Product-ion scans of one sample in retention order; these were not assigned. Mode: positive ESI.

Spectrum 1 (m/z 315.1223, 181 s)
s (>50%) | 149.0596
m (10-50%) | 150.0650; 105.0350
w (<10%) | 232.9318

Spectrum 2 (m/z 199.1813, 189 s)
s (>50%) | 146.9613; 128.9509
m (10-50%) | 199.1804; 158.9636; 153.9558; 140.0467; 135.9454; 125.9626; 125.0027; 100.0760; 95.0506; 88.9699; 83.0867; 81.0712

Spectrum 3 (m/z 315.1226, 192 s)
s (>50%) | 149.0596
m (10-50%) | 150.0649; 105.0349
w (<10%) | 250.9428; 232.9311

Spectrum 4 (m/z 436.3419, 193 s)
s (>50%) | 149.0253
m (10-50%) | 167.0339; 150.0286
w (<10%) | 342.8322; 292.9571; 165.1642

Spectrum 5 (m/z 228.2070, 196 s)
s (>50%) | 148.0890
m (10-50%) | 212.1648; 187.0054; 186.9566; 181.9524; 177.0196; 163.9423; 159.0092; 156.1399; 109.1025; 105.9356; 99.0817; 95.0868; 84.9608

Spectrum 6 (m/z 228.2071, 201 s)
s (>50%) | 181.9527; 163.9416; 148.0878; 109.1024; 84.9609
m (10-50%) | 199.0542; 189.1162; 177.0206; 167.0728; 146.9626; 135.0471

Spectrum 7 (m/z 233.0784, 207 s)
s (>50%) | 233.0821; 117.9978; 99.9874
m (10-50%) | 229.9973; 206.9785; 188.9706; 176.9401; 136.0094; 88.0229; 84.9611
w (<10%) | 228.9627; 211.9866; 210.9530; 158.9282

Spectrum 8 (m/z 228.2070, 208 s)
s (>50%) | 212.1665; 187.0031; 181.9521; 177.0204; 163.9417; 148.0883; 109.1021; 84.9607
m (10-50%) | 159.0085; 137.0979; 119.9764; 99.0819; 95.0868; 93.0706

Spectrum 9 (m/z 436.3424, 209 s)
s (>50%) | 149.0253
m (10-50%) | 167.0362; 150.0279
w (<10%) | 291.8745

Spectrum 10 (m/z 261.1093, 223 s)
s (>50%) | 237.9114; 149.0253; 90.9780
m (10-50%) | 175.0295; 135.9458

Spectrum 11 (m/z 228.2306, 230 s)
s (>50%) | 228.2319
m (10-50%) | 175.1484; 109.1016; 95.0869; 83.0868; 81.0712
w (<10%) | 212.0676; 193.1605; 163.9418; 147.1180; 123.1181; 119.0869; 97.1025; 84.9612

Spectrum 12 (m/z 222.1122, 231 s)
s (>50%) | 222.1159; 149.0233
m (10-50%) | 200.9723; 178.1225; 177.9563; 163.0407; 159.9714; 156.9844; 155.9748; 141.9605; 119.0494; 113.9652
w (<10%) | 174.9947; 137.9651

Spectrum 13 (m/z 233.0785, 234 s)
s (>50%) | 233.0819; 117.9977; 99.9874
m (10-50%) | 229.9961; 211.9868; 210.9516; 206.9819; 188.9705; 136.0100; 88.0228; 84.9609
w (<10%) | 174.1300; 158.9298; 133.0663

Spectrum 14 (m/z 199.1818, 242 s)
s (>50%) | 158.1561; 146.9614; 128.9508
m (10-50%) | 199.1809; 158.9613; 155.0726; 153.9561; 140.1450; 140.0468; 135.9455; 125.0040; 100.0772; 95.0507; 88.9698

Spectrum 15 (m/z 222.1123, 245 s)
s (>50%) | 222.1160; 200.9722; 177.9589; 159.9713; 155.9745; 149.0233
m (10-50%) | 178.1251; 176.9816; 163.0412; 156.9845; 141.9603; 131.9751; 119.0493; 113.9641

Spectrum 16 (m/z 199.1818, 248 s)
s (>50%) | 199.1809; 158.9637; 146.9632; 140.0466; 128.9524; 100.0772
m (10-50%) | 155.0719; 153.9558; 140.1451; 135.9455; 125.0042; 93.0713; 83.0868; 81.0713

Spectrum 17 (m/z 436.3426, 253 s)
s (>50%) | 149.0234
m (10-50%) | 167.0359; 150.0286
w (<10%) | 347.7413; 275.1578; 143.0613

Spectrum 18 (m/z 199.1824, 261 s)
s (>50%) | 199.1812; 146.9613; 128.9508
m (10-50%) | 158.9638; 153.9581; 140.0468; 135.9457; 107.0864; 100.0760; 95.0871; 95.0506; 88.9697; 83.0868; 81.0712

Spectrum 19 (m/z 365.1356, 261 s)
s (>50%) | 365.1353
m (10-50%) | 224.9431; 206.9311
w (<10%) | 319.1493; 143.0117; 90.9775; 77.9365

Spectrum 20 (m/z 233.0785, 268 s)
s (>50%) | 233.0781; 117.9977; 99.9874
m (10-50%) | 206.9815; 188.9700; 136.0095; 88.0229
w (<10%) | 76.9723

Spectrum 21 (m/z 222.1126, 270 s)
s (>50%) | 222.1159; 200.9754; 177.9589; 155.9748; 149.0253
m (10-50%) | 178.1252; 163.0774; 159.9717; 156.9847; 141.9604; 137.9655; 119.0492; 113.9652
w (<10%) | 163.0407

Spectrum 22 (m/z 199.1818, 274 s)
s (>50%) | 199.1804; 146.9611; 128.9508; 100.0771
m (10-50%) | 158.9636; 153.9580; 140.0468; 135.9472; 123.0450; 88.9697; 83.0867
w (<10%) | 181.0879; 155.9761; 95.0502

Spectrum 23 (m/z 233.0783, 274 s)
s (>50%) | 233.0781; 117.9977; 99.9885
m (10-50%) | 229.9972; 211.9861; 206.9819; 188.9707; 136.0098; 88.0226; 84.9607
w (<10%) | 174.1288; 76.9720

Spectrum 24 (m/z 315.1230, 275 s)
s (>50%) | 149.0596
m (10-50%) | 150.0651; 105.0350

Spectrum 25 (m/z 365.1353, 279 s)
s (>50%) | 365.1351
m (10-50%) | 224.9419; 206.9319
w (<10%) | 344.1570; 310.6782; 211.1945; 193.9321; 144.1384; 90.9778

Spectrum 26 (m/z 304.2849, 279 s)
s (>50%) | 304.2843; 122.0815
m (10-50%) | 287.2030
w (<10%) | 291.0491; 241.1974; 212.1070; 161.0976; 159.1188; 119.9487; 95.0867; 90.9774; 86.0610

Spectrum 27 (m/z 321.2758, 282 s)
s (>50%) | 321.2756; 209.1507
m (10-50%) | 210.1572

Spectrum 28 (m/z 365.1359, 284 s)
s (>50%) | 365.1353
m (10-50%) | 236.1787; 224.9415
w (<10%) | 320.2359; 319.1934; 305.0655; 303.2004; 302.7455; 301.1813; 206.9321; 189.9524; 153.0869; 90.9779

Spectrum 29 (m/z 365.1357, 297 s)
s (>50%) | 319.2272; 171.1987; 165.8827

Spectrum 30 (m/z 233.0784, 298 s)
s (>50%) | 233.0815; 99.9885
m (10-50%) | 217.1609; 206.9812; 198.1895; 188.9696; 178.8634; 136.0099; 124.0884; 117.9988; 97.1022; 83.0868; 81.0709
w (<10%) | 88.0226

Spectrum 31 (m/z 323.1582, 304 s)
s (>50%) | 323.1583
m (10-50%) | 237.1120; 209.1168
w (<10%) | 307.2312; 306.2168; 305.2151; 269.1424; 123.1184; 123.0821; 121.1026; 109.1024; 107.0870; 95.0868; 81.0713

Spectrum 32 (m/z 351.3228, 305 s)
s (>50%) | 351.3226; 127.0728
m (10-50%) | 289.2158; 239.1980; 230.1399
w (<10%) | 240.2027; 148.0883; 124.0884; 80.9489

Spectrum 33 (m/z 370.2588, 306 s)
s (>50%) | 237.1120; 209.1203
m (10-50%) | 325.2042; 293.1792; 269.1384; 268.2669; 124.0885; 89.0610
w (<10%) | 329.2129; 326.2077; 238.1176; 210.1228; 95.0868; 81.0711

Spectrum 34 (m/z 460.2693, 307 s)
s (>50%) | 133.0647; 119.0857
m (10-50%) | 281.1375; 135.0825; 134.0699
w (<10%) | 324.1662; 282.1459; 263.1311; 151.0773; 118.0508; 109.1033

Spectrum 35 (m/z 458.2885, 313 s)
s (>50%) | 115.0756
m (10-50%) | 116.0801
w (<10%) | 133.0870; 133.0667; 119.0869; 118.0515; 89.0608

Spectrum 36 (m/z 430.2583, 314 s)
s (>50%) | 133.0648
m (10-50%) | 251.1276; 134.0682
w (<10%) | 90.9781

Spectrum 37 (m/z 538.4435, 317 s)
s (>50%) | 538.4432
m (10-50%) | 491.4433; 426.3186; 314.1931; 305.2439; 267.1924; 193.1197; 127.0744
w (<10%) | 492.4566; 427.3287; 417.3772; 379.3254; 377.3462; 153.0897

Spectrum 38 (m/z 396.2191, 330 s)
s (>50%) | 355.1925; 337.1819
m (10-50%) | 356.1952; 338.1854; 335.1664; 309.1513; 119.0872
w (<10%) | 353.1771; 336.1757; 333.1514; 327.1614; 135.0822; 121.0649; 89.0611

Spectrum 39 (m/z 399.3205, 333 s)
s (>50%) | 199.0730; 95.0869
m (10-50%) | 343.2268; 313.1814; 299.1662; 129.0558; 121.1028; 119.0871; 109.1024; 101.0971; 99.0817; 97.1025; 83.0868; 81.0711

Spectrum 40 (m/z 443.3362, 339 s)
s (>50%) | 443.3340
m (10-50%) | 149.0233
w (<10%) | 399.2366; 398.2320; 296.1279; 271.1577; 241.1104; 223.0971; 165.0930; 150.0287; 121.0653; 109.1026; 89.0611; 85.1026

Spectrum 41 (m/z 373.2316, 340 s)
s (>50%) | 327.2266; 90.9771
m (10-50%) | 328.2302
w (<10%) | 329.2471; 327.1907; 223.1128; 201.1274; 159.1170; 95.0869

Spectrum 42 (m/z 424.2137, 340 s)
s (>50%) | 355.1925; 337.1819
m (10-50%) | 356.1955; 338.1851; 335.1663
w (<10%) | 384.1985; 378.2083; 353.1777; 339.1852; 337.1255; 336.1766; 333.1569; 149.0255; 89.0603

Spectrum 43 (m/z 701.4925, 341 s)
s (>50%) | 373.2321; 327.2267
m (10-50%) | 374.2357; 328.2300; 90.9771
w (<10%) | 373.1871; 327.1900; 267.1262; 133.0877; 89.0611

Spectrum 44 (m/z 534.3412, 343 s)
s (>50%) | 534.3403
m (10-50%) | 422.2147
w (<10%) | 489.4029; 478.2872; 423.2225; 363.1839; 359.3288; 222.1147; 214.0813; 213.0787; 140.0799; 95.0867; 89.0610; 85.0774

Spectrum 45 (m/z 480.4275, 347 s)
s (>50%) | 133.0859; 89.0603
m (10-50%) | 435.3773; 239.1521; 177.1144; 159.0824; 149.0243; 131.0872; 87.0454; 85.1026
w (<10%) | 283.1794; 171.0823; 95.0869; 85.0772

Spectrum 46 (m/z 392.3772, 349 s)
s (>50%) | 329.1768; 149.0233
m (10-50%) | 347.1866; 330.1794; 327.1673; 311.1721; 309.1511; 307.1351; 172.1158; 150.0267; 89.0602
w (<10%) | 133.0876; 87.0453; 81.0710

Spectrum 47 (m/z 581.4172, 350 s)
s (>50%) | 521.3946; 283.2629; 223.1442
m (10-50%) | 581.4225; 522.3964; 437.3448; 409.2701; 335.2023; 325.2113; 307.2063; 284.2708; 269.1495; 89.0609; 85.0773

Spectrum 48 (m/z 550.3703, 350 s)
s (>50%) | 378.2271; 276.1593
m (10-50%) | 550.3730; 490.3516; 379.2307; 332.2207; 322.1649; 304.1595; 277.1661; 262.1477; 258.1485; 217.1224; 216.1386; 192.0653

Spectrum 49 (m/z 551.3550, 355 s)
s (>50%) | 551.3547
m (10-50%) | 491.3438; 185.0808; 167.0704; 139.0756
w (<10%) | 439.2351; 379.2153; 252.1254; 234.1144; 233.1942; 206.1191; 186.0864; 121.0660; 95.0867

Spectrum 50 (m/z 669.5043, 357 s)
s (>50%) | 280.1541; 85.0765
m (10-50%) | 336.1497; 298.1648; 290.1429; 281.1628; 262.1479; 246.1493; 244.1333; 234.1499; 133.0875; 131.0833; 89.0611; 85.1024

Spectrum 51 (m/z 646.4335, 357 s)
s (>50%) | 646.4283
m (10-50%) | 586.4064; 474.2831; 280.1543; 234.1491; 216.1388
w (<10%) | 587.4200; 534.3137; 526.3973; 475.2926; 285.1370; 262.1438; 225.1154; 110.0726

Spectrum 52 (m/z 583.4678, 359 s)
s (>50%) | 254.1384
m (10-50%) | 255.1412; 236.1280; 190.1255; 133.0877; 89.0603; 85.0775
w (<10%) | 583.4763; 366.2699; 254.1140; 237.1352; 208.1360; 163.1135; 85.1028

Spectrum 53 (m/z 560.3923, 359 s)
s (>50%) | 560.3913
m (10-50%) | 500.3691; 388.2459; 254.1426; 199.0968
w (<10%) | 501.3741; 448.2665; 389.2490; 241.1060; 236.1281; 213.0789; 197.0805; 190.1225; 153.0910

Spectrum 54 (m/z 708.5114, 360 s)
s (>50%) | 495.2648; 439.2024
m (10-50%) | 664.4564; 663.4530; 608.3946; 607.3902; 552.3304; 551.3265; 496.2699; 440.2056; 383.1402; 87.0930; 85.0765
w (<10%) | 327.0832

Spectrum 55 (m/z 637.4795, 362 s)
s (>50%) | 465.3324; 381.2742; 353.2069; 269.1494; 223.1439
m (10-50%) | 637.4779; 578.4628; 577.4567; 466.3328; 423.2854; 363.2637; 335.1964; 311.1597; 251.1388

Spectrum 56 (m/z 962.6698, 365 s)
s (>50%) | 962.6702; 527.2999; 471.2375; 415.1744
m (10-50%) | 675.3530; 637.2994; 619.2887; 581.2380; 563.2244; 528.3022; 416.1779; 219.1741; 163.1117; 83.0497

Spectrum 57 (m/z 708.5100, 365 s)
s (>50%) | 495.2656; 439.2031
m (10-50%) | 664.4558; 663.4536; 608.3939; 607.3905; 552.3317; 551.3284; 496.2689; 440.2064; 383.1403
w (<10%) | 497.2714; 384.1433; 327.0773

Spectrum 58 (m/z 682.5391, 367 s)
s (>50%) | 577.4572; 465.3321; 423.2848; 381.2743; 269.1496; 223.1440
m (10-50%) | 637.4786; 578.4619; 424.2893; 363.2705; 353.2071; 311.1599; 308.1484; 251.1385

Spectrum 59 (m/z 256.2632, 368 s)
s (>50%) | 216.1275; 215.1077; 175.1002; 173.0845; 149.0841; 137.0835; 135.0677; 110.0727; 85.1025; 84.0821; 83.0868
m (10-50%) | 176.0943; 147.0677; 97.1023

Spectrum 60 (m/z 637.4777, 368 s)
s (>50%) | 577.4572; 423.2852; 381.2742; 269.1494; 223.1440
m (10-50%) | 637.4747; 578.4612; 465.3316; 382.2774; 353.2061; 335.1964; 311.1604; 251.1387; 205.1364

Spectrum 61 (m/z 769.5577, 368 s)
s (>50%) | 352.1749; 334.1644
m (10-50%) | 663.4922; 408.2369; 353.1782; 335.1682; 316.1541; 306.1691; 288.1590; 270.1492; 260.1643; 242.1537
w (<10%) | 409.2484; 85.0765

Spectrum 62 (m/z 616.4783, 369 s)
s (>50%) | 213.0756; 85.0766
m (10-50%) | 269.1424; 214.0820; 195.0676; 131.0832
w (<10%) | 400.2850; 399.2785; 185.0822; 167.0720; 139.0764; 133.0866; 121.0658; 89.0609

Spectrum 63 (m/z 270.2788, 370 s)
s (>50%) | 148.0887; 85.1017
m (10-50%) | 229.1229; 202.1104; 190.1099; 188.0949; 149.0834; 147.0676; 136.0882; 122.0726; 110.0723; 97.1025; 84.0820; 83.0869

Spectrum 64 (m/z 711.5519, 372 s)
s (>50%) | 308.1490
m (10-50%) | 309.1529; 251.0947; 85.0776
w (<10%) | 382.2283; 364.2165; 290.1419; 280.1576; 269.1045; 262.1465; 244.1357; 234.1519; 216.1410; 117.0924

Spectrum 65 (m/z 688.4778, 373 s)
s (>50%) | 688.4748
m (10-50%) | 628.4604; 516.3394; 253.1100; 252.0989; 251.0953
w (<10%) | 629.4656; 517.3376; 308.1526; 271.1202; 262.1454; 244.1376; 216.1397; 112.0879

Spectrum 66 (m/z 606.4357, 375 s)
s (>50%) | 322.1645
m (10-50%) | 606.4329; 435.2914; 434.2905; 323.1679; 304.1536; 276.1590
w (<10%) | 546.4231; 277.1648; 258.1484; 217.1256; 216.1413; 192.0683

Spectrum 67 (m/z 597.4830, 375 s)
s (>50%) | 282.1333; 264.1227
m (10-50%) | 338.1956; 283.1367; 265.1261; 236.1278; 218.1209; 192.1381; 190.1226; 163.1115
w (<10%) | 193.1418; 165.1297; 150.0916; 107.0507

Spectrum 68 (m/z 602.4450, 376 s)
s (>50%) | 602.4382
m (10-50%) | 490.3227; 269.1019; 255.0903; 227.0911; 225.0789; 223.0995; 209.0812
w (<10%) | 237.0779; 205.0878; 181.0873; 165.0917; 153.0929; 85.0772

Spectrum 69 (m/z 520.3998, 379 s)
s (>50%) | 520.3995; 250.1434
m (10-50%) | 296.1499; 278.1380; 251.1472; 232.1367; 191.1069; 190.1252; 149.0981
w (<10%) | 408.2813; 209.1204; 208.1359; 192.1115; 163.1131

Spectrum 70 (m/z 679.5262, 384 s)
s (>50%) | 391.2593; 279.1335
m (10-50%) | 679.5236; 521.4084; 495.2642; 465.3305; 439.2089; 409.2769; 392.2628; 353.2125; 280.1407; 251.1434
w (<10%) | 551.3331; 297.1485

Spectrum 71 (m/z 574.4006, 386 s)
s (>50%) | 363.1714; 307.1087
m (10-50%) | 476.2997; 475.2970; 420.2374; 419.2342; 364.1744; 251.0464
w (<10%) | 363.1293; 363.1074; 308.1122; 252.0497; 128.0833

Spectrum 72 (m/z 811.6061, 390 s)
s (>50%) | 380.1697; 362.1592
m (10-50%) | 436.2320; 381.1736; 363.1694; 344.1549; 338.1658; 334.1702; 316.1595; 298.1479; 288.1638; 272.1687; 270.1529; 244.1740

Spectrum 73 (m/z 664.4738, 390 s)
s (>50%) | 664.4796
m (10-50%) | 553.3660; 552.3578; 496.2823; 439.2091; 278.1431; 234.1513
w (<10%) | 495.2733; 492.3408; 383.1459; 380.2116; 324.1503; 260.1315; 85.0773

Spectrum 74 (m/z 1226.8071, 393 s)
s (>50%) | 259.1690
m (10-50%) | 260.1722; 203.1065
w (<10%) | 259.1433; 219.1740

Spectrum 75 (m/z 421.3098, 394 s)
s (>50%) | 421.3096
m (10-50%) | 365.2470
w (<10%) | 366.2511; 365.2049; 357.2123; 310.1912; 309.1904; 109.1017; 109.0962; 89.0609

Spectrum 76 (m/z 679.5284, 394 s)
s (>50%) | 465.3313; 391.2579; 353.2070; 335.1961; 279.1336
m (10-50%) | 679.5233; 595.4771; 551.3387; 521.4059; 495.2664; 466.3452; 409.2682; 251.1427; 233.1315

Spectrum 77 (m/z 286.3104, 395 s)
s (>50%) | 286.3102
m (10-50%) | 85.1027
w (<10%) | 268.3028; 263.8926; 240.8772; 235.8988; 177.1144; 138.1043; 118.9686; 112.0882; 110.0726; 109.0775; 97.1021; 95.0614

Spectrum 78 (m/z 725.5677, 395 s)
s (>50%) | 336.1437; 290.1379; 246.1487; 244.1330
m (10-50%) | 393.2130; 392.2061; 337.1528; 318.1385; 294.1341; 247.1550; 218.1570; 216.1408; 169.0518
w (<10%) | 112.0884

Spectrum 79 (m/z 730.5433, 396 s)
s (>50%) | 257.1019; 239.0912; 221.0808
m (10-50%) | 369.2278; 258.1097; 240.0986; 195.1018; 193.0858; 175.0780
w (<10%) | 730.5358; 281.1056; 222.0867; 211.0982; 165.0926

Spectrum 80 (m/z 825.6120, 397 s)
s (>50%) | 352.1749; 334.1643
m (10-50%) | 353.1786; 335.1676; 316.1534; 306.1694; 288.1587; 270.1482; 260.1645
w (<10%) | 464.3089; 334.1281; 307.1773; 289.1681; 242.1577

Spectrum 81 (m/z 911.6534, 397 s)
s (>50%) | 378.1905
m (10-50%) | 396.2088; 379.1998; 360.1808; 342.1754; 332.1905; 314.1753
w (<10%) | 490.3193; 380.2110; 332.1526; 324.1624; 296.1679; 268.1734; 103.0875

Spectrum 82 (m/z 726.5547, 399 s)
s (>50%) | 294.1333; 228.0865; 182.0838
m (10-50%) | 667.5447; 666.5314; 554.4155; 452.3354; 340.2112; 322.2010; 312.1490; 295.1423; 237.0762; 200.0947; 98.0606

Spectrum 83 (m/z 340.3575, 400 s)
s (>50%) | 340.3568
m (10-50%) | 85.0766
w (<10%) | 308.1192; 263.9320; 102.0927; 97.1026; 95.0868; 88.0771

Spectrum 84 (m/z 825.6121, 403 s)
s (>50%) | 352.1747; 334.1645
m (10-50%) | 353.1783; 335.1689; 316.1546; 306.1694; 288.1592; 270.1486; 260.1693; 242.1576
w (<10%) | 464.3074; 298.1473; 243.1405; 103.0876

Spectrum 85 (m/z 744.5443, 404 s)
s (>50%) | 744.5378
m (10-50%) | 572.4014; 308.1524; 269.1039; 253.1097; 251.0935
w (<10%) | 684.5217; 604.5793; 252.0967; 216.1399; 208.9885; 180.1514; 122.1186; 109.9412

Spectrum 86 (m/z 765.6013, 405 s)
s (>50%) | 308.1488
m (10-50%) | 326.1647; 309.1574; 290.1436; 262.1478; 244.1335; 87.0931; 85.0765
w (<10%) | 280.1576; 272.1319; 234.1531; 216.1404; 117.0920

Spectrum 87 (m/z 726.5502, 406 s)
s (>50%) | 666.5331; 250.1437; 210.0760; 119.0871
m (10-50%) | 667.5479; 554.4156; 424.2683; 382.2206; 312.1444; 294.1328; 251.1515; 238.0751; 228.0904; 208.1367

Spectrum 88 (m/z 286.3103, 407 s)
s (>50%) | 286.3098
m (10-50%) | 85.1025
w (<10%) | 263.8940; 240.8765; 235.8979; 204.1277; 177.1172; 171.0729; 163.0999; 151.0988; 136.0880; 112.0885; 110.0726; 83.0864

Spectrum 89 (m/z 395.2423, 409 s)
s (>50%) | 395.2406
m (10-50%) | 349.2413
w (<10%) | 350.2447; 303.2326; 133.0876; 112.0884; 111.0462; 110.0728

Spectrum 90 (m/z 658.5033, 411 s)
s (>50%) | 658.4999
m (10-50%) | 546.3863; 225.0793
w (<10%) | 547.3846; 434.2552; 349.0377; 297.2096; 289.8457; 227.0932; 226.0814; 207.0685; 153.0938; 80.9735

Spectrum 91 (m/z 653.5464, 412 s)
s (>50%) | 282.1333; 264.1229
m (10-50%) | 283.1363; 265.1263; 236.1281; 192.1381; 190.1255; 163.1117
w (<10%) | 218.1174; 193.1446; 168.1021; 165.1274; 150.0933; 107.0508

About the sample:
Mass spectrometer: Q Exactive
Run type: blank
Data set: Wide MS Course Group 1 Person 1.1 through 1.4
